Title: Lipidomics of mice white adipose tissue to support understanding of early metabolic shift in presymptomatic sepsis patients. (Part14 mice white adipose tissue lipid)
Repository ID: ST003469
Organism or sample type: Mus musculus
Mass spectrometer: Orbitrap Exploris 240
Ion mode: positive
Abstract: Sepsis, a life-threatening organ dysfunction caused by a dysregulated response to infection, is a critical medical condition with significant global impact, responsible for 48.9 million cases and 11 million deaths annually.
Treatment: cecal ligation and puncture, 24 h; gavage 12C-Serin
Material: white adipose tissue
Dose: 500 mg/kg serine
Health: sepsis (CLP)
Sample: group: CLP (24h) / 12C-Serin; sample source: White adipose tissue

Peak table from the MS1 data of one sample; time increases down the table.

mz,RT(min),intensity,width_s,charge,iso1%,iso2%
393.298,3.35,1.1e6,3,1,28,-
259.190,3.35,8.3e5,3,1,17,-
840.158,3.35,8.1e5,4,1,75,68
245.226,3.35,5.9e5,5,1,19,-
300.145,3.35,5.5e5,7,-,-,-
422.248,3.35,4.0e5,4,1,23,-
439.283,3.35,3.1e5,4,-,-,-
228.105,3.35,2.4e5,7,-,-,-
338.342,3.35,2.0e5,5,-,-,-
258.098,3.35,2.0e5,7,-,-,-
383.316,3.35,1.9e5,3,-,-,-
313.274,3.35,1.9e5,4,-,-,-
690.140,3.36,9.6e5,3,1,63,51
593.158,3.36,7.9e5,5,1,60,38
518.369,3.36,1.8e5,12,-,-,-
588.447,3.39,2.0e5,3,-,-,-
340.284,3.44,2.0e5,3,2,44,-
297.082,3.45,8.9e5,5,-,-,-
355.070,3.45,5.8e5,5,1,31,19
298.082,3.45,2.1e5,5,-,-,-
461.151,3.45,1.7e5,3,1,44,-
593.158,3.46,1.0e6,3,1,43,-
465.298,3.46,9.4e5,4,1,33,11
444.368,3.46,7.9e5,4,1,34,-
431.068,3.46,7.3e5,4,1,36,25
656.226,3.46,6.2e5,4,1,65,-
409.331,3.46,4.9e5,5,1,34,10
299.062,3.46,4.7e5,5,-,-,-
684.257,3.46,3.6e5,3,1,53,-
339.289,3.46,3.5e5,4,-,-,-
671.243,3.46,3.0e5,6,-,-,-
611.167,3.46,2.9e5,4,-,-,-
429.089,3.46,2.9e5,3,1,36,-
427.342,3.46,2.8e5,4,1,29,-
759.566,3.46,2.0e5,5,1,42,-
511.294,3.46,1.9e5,4,1,27,-
720.874,3.46,1.7e5,19,-,-,-
538.145,3.47,1.4e6,4,1,50,33
595.134,3.47,8.0e5,4,1,50,39
521.118,3.47,7.7e5,3,1,44,27
